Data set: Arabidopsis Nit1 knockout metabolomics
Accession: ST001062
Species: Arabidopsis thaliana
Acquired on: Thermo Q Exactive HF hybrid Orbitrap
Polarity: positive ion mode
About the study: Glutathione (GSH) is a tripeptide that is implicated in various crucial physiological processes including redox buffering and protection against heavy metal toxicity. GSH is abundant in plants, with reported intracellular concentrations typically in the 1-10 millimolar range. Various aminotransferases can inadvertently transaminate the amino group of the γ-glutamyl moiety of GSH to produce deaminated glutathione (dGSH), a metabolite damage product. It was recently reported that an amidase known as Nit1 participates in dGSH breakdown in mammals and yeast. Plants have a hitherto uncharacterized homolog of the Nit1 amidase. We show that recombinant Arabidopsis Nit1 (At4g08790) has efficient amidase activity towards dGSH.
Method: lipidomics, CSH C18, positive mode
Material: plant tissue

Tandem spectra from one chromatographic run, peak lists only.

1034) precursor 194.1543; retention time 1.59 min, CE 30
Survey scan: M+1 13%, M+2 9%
m/z	Intensität
98.060	1
104.070	1
129.073	1
135.044	5
194.154	100

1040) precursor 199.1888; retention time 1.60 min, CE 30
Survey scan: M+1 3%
m/z	Intensität
74.097	2
83.085	1
199.189	100

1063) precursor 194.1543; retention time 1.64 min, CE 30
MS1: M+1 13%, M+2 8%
m/z	Intensität
98.060	1
104.071	1
129.073	1
135.044	4
194.154	100

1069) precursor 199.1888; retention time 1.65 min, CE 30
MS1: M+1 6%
m/z	Intensität
74.096	2
199.189	100

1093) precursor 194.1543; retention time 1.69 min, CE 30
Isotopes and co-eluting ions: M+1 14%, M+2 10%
m/z	Intensität
98.060	1
104.071	1
129.073	1
135.044	4
194.154	100

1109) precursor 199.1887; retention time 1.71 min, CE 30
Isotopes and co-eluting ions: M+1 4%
m/z	Intensität
74.097	2
199.189	100

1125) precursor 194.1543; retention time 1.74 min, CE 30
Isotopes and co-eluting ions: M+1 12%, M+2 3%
m/z	Intensität
98.060	1
104.071	2
129.073	1
135.044	5
194.154	100

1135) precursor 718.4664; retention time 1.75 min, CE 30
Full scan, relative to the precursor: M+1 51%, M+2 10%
m/z	Intensität
86.097	8
104.107	2
125.000	4
184.074	100
718.467	7

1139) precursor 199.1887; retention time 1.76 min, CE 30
m/z	Intensität
74.096	2
100.076	1
199.189	100

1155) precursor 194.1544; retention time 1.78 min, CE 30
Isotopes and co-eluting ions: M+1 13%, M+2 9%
m/z	Intensität
98.060	2
104.071	2
129.074	1
135.044	4
194.154	100

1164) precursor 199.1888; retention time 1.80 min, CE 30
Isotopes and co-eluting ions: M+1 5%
m/z	Intensität
74.097	2
199.189	100

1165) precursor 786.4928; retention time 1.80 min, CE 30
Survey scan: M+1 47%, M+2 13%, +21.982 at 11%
m/z	Intensität
86.097	8
104.107	1
125.000	4
184.074	100
786.493	16

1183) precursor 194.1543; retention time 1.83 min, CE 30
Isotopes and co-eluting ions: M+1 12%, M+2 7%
m/z	Intensität
98.060	1
104.071	2
135.044	4
194.154	100

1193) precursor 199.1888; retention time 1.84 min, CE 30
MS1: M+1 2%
m/z	Intensität
74.097	1
199.189	100

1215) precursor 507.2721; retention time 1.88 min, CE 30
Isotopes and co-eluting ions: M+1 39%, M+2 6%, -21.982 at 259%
m/z	Intensität
359.184	1
507.272	100

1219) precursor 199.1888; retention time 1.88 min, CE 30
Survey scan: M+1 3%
m/z	Intensität
74.096	2
199.189	100

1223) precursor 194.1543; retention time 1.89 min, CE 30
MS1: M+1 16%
m/z	Intensität
98.060	1
104.070	1
135.044	5
194.154	100

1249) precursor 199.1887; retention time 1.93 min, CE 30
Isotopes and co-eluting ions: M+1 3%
m/z	Intensität
74.097	2
199.189	100

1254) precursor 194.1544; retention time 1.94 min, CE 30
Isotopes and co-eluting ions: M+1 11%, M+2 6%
m/z	Intensität
98.060	1
104.071	2
135.044	5
194.154	100

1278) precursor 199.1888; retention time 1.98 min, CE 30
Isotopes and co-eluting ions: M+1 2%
m/z	Intensität
74.097	1
100.076	1
199.189	100

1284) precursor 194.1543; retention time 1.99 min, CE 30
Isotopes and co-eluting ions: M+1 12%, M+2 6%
m/z	Intensität
98.060	1
104.071	1
135.044	4
194.154	100

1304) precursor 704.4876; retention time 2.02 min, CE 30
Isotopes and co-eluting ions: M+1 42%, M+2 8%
m/z	Intensität
86.097	8
125.000	4
184.074	100
704.489	10

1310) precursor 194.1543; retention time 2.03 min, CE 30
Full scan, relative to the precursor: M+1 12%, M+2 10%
m/z	Intensität
98.060	1
104.071	2
135.044	5
194.154	100

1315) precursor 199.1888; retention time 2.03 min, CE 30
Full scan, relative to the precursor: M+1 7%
m/z	Intensität
74.097	1
199.189	100

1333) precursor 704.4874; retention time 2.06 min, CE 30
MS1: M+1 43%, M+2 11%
m/z	Intensität
86.097	7
125.000	4
184.074	100
704.487	11

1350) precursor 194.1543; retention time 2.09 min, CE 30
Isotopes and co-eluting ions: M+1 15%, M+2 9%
m/z	Intensität
98.060	1
104.071	2
135.044	4
194.154	100

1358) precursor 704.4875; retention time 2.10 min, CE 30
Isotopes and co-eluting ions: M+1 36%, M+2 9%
m/z	Intensität
86.097	7
104.107	1
125.000	4
184.074	100
704.488	10

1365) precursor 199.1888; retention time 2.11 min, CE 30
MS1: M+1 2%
m/z	Intensität
74.097	1
83.086	1
199.189	100

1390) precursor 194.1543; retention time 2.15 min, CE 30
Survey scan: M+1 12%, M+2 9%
m/z	Intensität
98.060	1
104.071	2
129.073	1
135.044	5
194.154	100

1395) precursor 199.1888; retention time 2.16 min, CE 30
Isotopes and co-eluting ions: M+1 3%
m/z	Intensität
74.097	2
100.076	1
199.189	100

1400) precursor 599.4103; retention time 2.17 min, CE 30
m/z	Intensität
97.065	19
121.101	20
145.101	21
157.101	18
165.091	38
181.123	21
203.143	18
221.154	100
299.202	16
599.410	86

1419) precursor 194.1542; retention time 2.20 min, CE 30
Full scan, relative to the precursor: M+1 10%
m/z	Intensität
98.060	1
104.071	3
129.073	1
135.044	5
194.154	100

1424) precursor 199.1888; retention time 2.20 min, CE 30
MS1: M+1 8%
m/z	Intensität
74.096	1
80.948	1
83.086	1
100.076	1
199.189	100

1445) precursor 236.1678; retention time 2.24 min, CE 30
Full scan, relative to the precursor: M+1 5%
m/z	Intensität
104.071	100
109.890	2
133.104	16
135.084	8
141.001	11
143.089	3
171.120	19
219.047	43
219.183	3
236.168	48

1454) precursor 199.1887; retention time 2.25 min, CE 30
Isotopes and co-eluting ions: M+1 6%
m/z	Intensität
74.096	1
199.189	100

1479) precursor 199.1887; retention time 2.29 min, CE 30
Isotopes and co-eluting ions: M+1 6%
m/z	Intensität
74.096	2
199.189	100

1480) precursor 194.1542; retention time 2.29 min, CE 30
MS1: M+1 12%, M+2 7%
m/z	Intensität
98.060	1
104.071	3
129.073	1
135.044	5
194.154	100

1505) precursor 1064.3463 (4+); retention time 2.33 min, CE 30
m/z	Intensität
70.065	100
86.097	84
120.081	81
183.149	53
211.144	46
409.219	86
650.364	37
778.422	38
964.500	71
965.502	51

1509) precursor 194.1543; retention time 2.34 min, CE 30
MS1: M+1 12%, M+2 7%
m/z	Intensität
98.060	1
104.071	1
135.044	4
194.154	100

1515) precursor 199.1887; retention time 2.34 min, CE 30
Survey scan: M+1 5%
m/z	Intensität
74.097	2
199.189	100

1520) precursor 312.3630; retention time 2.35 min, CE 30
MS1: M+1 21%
m/z	Intensität
78.087	1
312.363	100

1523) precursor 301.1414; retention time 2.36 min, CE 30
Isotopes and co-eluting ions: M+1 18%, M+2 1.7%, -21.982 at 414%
m/z	Intensität
219.935	1
301.142	100

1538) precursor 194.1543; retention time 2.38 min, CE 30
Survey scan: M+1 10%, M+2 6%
m/z	Intensität
98.060	1
104.071	4
129.073	2
135.044	5
194.154	100

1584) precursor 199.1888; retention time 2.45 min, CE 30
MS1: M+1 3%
m/z	Intensität
74.097	2
199.189	100

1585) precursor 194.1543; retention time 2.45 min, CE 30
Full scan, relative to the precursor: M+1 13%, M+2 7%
m/z	Intensität
98.060	1
104.071	2
135.044	4
194.154	100

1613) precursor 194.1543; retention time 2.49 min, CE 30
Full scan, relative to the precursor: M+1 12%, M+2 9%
m/z	Intensität
98.060	1
104.071	2
129.072	1
135.044	4
194.154	100

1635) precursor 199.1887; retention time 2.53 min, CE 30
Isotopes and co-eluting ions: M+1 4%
m/z	Intensität
74.096	2
199.189	100

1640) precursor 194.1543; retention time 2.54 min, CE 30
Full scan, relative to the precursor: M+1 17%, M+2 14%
m/z	Intensität
98.060	1
104.071	2
129.073	1
135.044	5
194.154	100

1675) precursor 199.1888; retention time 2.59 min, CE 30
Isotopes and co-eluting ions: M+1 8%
m/z	Intensität
74.096	1
199.189	100

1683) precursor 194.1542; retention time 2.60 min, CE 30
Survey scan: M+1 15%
m/z	Intensität
98.060	1
104.071	3
129.073	2
135.044	4
194.154	100

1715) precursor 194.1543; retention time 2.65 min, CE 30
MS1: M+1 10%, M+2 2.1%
m/z	Intensität
98.060	1
104.071	2
135.044	4
194.154	100

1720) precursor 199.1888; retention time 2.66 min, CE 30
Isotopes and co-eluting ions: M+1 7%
m/z	Intensität
74.096	2
100.076	1
199.189	100

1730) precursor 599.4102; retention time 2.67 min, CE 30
m/z	Intensität
93.070	22
97.065	21
119.085	21
121.101	26
145.102	27
157.101	27
165.092	58
181.122	24
221.154	100
599.409	84

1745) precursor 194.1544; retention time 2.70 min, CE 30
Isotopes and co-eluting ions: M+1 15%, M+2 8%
m/z	Intensität
98.060	1
104.071	1
135.044	4
194.154	100

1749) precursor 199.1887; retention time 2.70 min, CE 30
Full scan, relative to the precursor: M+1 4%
m/z	Intensität
74.097	1
80.948	1
100.076	1
199.189	100

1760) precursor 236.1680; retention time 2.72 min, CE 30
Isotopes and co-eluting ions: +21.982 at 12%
m/z	Intensität
104.071	100
105.073	3
133.104	10
135.083	9
141.000	11
159.084	3
171.121	19
219.048	48
236.168	47

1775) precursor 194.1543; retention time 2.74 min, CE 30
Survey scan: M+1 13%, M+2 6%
m/z	Intensität
98.060	1
104.071	2
129.073	1
135.044	4
194.154	100

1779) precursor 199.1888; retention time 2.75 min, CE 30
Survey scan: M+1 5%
m/z	Intensität
74.096	2
199.189	100

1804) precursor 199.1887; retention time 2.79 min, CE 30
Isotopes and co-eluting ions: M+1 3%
m/z	Intensität
74.096	2
199.189	100

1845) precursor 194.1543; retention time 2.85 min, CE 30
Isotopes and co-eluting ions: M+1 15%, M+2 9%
m/z	Intensität
98.060	1
104.071	2
129.073	1
135.044	4
194.154	100

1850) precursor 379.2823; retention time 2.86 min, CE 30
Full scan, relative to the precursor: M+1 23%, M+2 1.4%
m/z	Intensität
379.282	100

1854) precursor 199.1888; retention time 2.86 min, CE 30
m/z	Intensität
74.096	2
100.076	1
199.189	100

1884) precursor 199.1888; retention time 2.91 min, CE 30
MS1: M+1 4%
m/z	Intensität
74.097	2
199.189	100

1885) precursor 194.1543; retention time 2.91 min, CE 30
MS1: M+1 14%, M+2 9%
m/z	Intensität
98.060	1
104.071	2
129.073	1
135.044	5
194.154	100

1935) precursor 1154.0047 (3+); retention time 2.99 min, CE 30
m/z	Intensität
86.097	65
120.081	22
261.127	19
289.122	24
354.149	24
372.159	100
373.162	19
390.170	43
485.243	52
604.300	19

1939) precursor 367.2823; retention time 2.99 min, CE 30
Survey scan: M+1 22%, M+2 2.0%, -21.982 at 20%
m/z	Intensität
220.261	1
367.282	100

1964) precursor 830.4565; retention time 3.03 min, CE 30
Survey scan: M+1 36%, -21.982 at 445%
m/z	Intensität
124.938	4
167.980	9
184.074	23
371.181	22
453.164	7
485.192	13
504.247	5
507.174	15
550.217	13
830.455	100

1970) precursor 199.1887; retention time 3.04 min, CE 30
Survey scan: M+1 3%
m/z	Intensität
74.097	2
199.189	100

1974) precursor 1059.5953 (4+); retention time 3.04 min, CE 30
m/z	Intensität
70.065	100
86.097	53
120.081	49
183.150	52
197.129	39
211.145	44
409.220	65
425.240	37
964.502	46
1147.620	32

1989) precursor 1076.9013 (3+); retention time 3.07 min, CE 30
m/z	Intensität
86.097	67
291.065	70
376.154	61
404.149	100
489.278	57
503.217	50
675.358	46
685.322	29
774.409	41
873.495	29

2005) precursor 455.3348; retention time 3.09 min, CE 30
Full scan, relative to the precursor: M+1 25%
m/z	Intensität
455.335	100
455.485	1

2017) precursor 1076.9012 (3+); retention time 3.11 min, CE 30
m/z	Intensität
86.097	59
291.065	66
376.154	55
404.149	100
489.278	65
503.217	52
675.358	54
685.322	36
774.411	55
873.493	35

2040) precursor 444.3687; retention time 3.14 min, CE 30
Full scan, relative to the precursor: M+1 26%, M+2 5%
m/z	Intensität
80.597	68
213.558	65
219.188	100
220.546	61
398.652	66

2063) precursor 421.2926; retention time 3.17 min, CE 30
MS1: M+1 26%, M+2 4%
m/z	Intensität
421.293	100

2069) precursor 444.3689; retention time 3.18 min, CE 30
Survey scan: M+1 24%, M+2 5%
m/z	Intensität
196.452	58
212.524	47
218.678	100
342.238	78

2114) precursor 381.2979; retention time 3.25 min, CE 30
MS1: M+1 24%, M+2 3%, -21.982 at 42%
m/z	Intensität
95.320	1
381.298	100

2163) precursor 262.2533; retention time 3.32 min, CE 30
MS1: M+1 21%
m/z	Intensität
214.872	1
262.253	100

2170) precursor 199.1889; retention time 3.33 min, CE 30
m/z	Intensität
74.097	2
100.076	1
199.189	100

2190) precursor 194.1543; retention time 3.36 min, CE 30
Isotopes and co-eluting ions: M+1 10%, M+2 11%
m/z	Intensität
98.060	1
104.071	3
129.073	2
135.044	4
194.154	100

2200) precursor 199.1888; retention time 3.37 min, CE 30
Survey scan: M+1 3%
m/z	Intensität
74.097	2
199.189	100

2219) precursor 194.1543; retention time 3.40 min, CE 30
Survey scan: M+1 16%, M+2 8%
m/z	Intensität
98.060	1
104.071	3
129.073	1
135.044	3
194.154	100

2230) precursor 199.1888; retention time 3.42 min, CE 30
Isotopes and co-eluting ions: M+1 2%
m/z	Intensität
74.097	1
100.076	1
199.189	100

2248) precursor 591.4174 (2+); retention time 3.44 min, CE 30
m/z	Intensität
147.847	1
212.653	2
591.417	100

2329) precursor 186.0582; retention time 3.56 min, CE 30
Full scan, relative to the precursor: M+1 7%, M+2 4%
m/z	Intensität
93.057	1
106.065	6
168.048	2
186.058	100

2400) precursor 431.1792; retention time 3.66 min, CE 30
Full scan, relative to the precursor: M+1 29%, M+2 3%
m/z	Intensität
184.073	1
415.146	1
416.156	2
431.179	100

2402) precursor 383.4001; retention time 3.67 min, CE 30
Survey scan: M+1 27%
m/z	Intensität
71.271	14
90.809	14
90.872	14
214.361	100
218.439	18
338.342	32

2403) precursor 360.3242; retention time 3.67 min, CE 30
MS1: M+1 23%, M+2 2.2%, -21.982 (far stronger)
m/z	Intensität
90.077	1
360.324	100

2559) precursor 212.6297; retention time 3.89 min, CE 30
m/z	Intensität
83.361	49
119.282	50
141.002	66
157.101	100
171.117	92

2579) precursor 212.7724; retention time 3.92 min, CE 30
m/z	Intensität
81.490	76
89.697	76
154.195	100
201.652	84

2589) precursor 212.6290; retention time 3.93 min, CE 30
m/z	Intensität
74.528	66
95.050	91
104.512	81
109.648	79
113.411	61
141.000	100
157.764	66

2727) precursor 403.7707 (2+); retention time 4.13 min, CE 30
m/z	Intensität
81.070	7
93.070	8
95.086	8
179.143	8
261.222	17
331.263	14
333.261	100
333.762	30
349.274	30
405.300	17

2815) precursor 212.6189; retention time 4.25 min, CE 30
m/z	Intensität
79.728	73
95.049	80
95.453	69
141.001	100

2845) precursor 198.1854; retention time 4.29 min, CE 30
m/z	Intensität
112.874	1
198.186	100

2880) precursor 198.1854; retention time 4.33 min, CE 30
m/z	Intensität
83.086	1
198.186	100

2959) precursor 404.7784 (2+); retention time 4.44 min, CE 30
m/z	Intensität
81.070	11
95.086	8
179.143	9
203.154	6
247.206	5
261.222	13
331.264	13
334.269	100
334.770	26
349.274	26

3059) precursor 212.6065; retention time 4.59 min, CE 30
m/z	Intensität
95.050	65
141.001	100
142.884	44

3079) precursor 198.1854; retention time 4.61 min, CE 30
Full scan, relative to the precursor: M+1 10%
m/z	Intensität
83.086	1
97.101	1
198.186	100

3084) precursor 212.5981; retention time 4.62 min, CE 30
m/z	Intensität
95.049	24
110.943	17
141.000	100

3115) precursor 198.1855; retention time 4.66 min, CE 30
m/z	Intensität
97.101	1
198.186	100

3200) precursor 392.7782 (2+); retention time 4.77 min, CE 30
m/z	Intensität
71.086	12
95.086	7
149.024	12
179.143	10
261.222	16
322.269	100
322.770	22
331.263	17
349.274	29
405.300	21

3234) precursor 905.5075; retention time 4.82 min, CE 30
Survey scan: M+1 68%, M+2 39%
m/z	Intensität
441.193	4
469.187	3
495.166	6
496.174	5
541.209	13
569.204	100
597.199	13
601.230	3
628.217	12
629.225	22

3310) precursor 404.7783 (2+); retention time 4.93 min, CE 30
m/z	Intensität
81.070	11
95.086	9
179.143	9
203.154	5
247.206	5
261.222	15
331.264	14
334.269	100
334.770	20
349.274	28

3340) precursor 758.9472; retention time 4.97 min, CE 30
m/z	Intensität
86.097	10
125.000	5
184.073	100

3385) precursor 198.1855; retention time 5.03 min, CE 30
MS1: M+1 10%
m/z	Intensität
83.086	1
198.186	100

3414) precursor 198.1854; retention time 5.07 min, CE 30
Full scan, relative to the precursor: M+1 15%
m/z	Intensität
83.086	1
97.101	1
198.186	100

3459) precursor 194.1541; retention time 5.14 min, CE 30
m/z	Intensität
98.060	1
104.071	2
135.044	2
194.154	100

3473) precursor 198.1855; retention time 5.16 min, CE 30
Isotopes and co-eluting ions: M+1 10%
m/z	Intensität
83.086	1
97.101	1
198.186	100

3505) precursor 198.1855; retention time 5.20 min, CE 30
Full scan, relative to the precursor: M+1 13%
m/z	Intensität
83.086	1
97.101	1
198.186	100

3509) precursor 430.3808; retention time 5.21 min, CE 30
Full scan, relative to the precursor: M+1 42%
m/z	Intensität
136.088	3
137.097	1
152.083	1
164.083	35
165.091	68
166.095	2
177.091	1
191.107	1
205.122	8
430.381	100

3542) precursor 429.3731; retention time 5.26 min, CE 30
m/z	Intensität
71.086	8
85.101	7
149.096	8
163.112	20
165.091	100
177.091	9
191.107	11
205.123	13
219.138	9
429.373	70

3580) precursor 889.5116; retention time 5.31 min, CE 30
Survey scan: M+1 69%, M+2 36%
m/z	Intensität
277.180	3
455.208	7
481.188	12
482.195	8
527.230	3
555.225	100
583.219	11
614.238	23
615.245	31
716.592	3

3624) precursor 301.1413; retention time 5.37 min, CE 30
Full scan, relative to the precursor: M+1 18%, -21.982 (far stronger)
m/z	Intensität
106.065	1
301.143	100

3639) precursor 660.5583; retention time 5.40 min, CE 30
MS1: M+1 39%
m/z	Intensität
82.649	50
102.702	43
158.664	43
216.495	47
304.207	100
367.820	56

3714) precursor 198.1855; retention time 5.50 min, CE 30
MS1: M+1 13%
m/z	Intensität
83.085	1
97.101	1
198.186	100

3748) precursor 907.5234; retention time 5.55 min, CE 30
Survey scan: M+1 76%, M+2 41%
m/z	Intensität
441.193	4
495.166	13
496.174	5
541.209	28
569.204	100
600.222	6
601.230	7
628.217	35
629.225	44
819.506	6

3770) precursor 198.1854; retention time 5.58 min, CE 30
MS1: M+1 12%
m/z	Intensität
83.086	1
198.186	100

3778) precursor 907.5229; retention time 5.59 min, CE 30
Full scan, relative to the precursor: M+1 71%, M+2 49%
m/z	Intensität
495.167	12
541.209	20
569.204	100
601.229	7
610.272	9
611.278	6
628.217	31
629.225	42
819.507	6
889.576	19

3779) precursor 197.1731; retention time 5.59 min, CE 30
m/z	Intensität
179.107	1
197.173	100
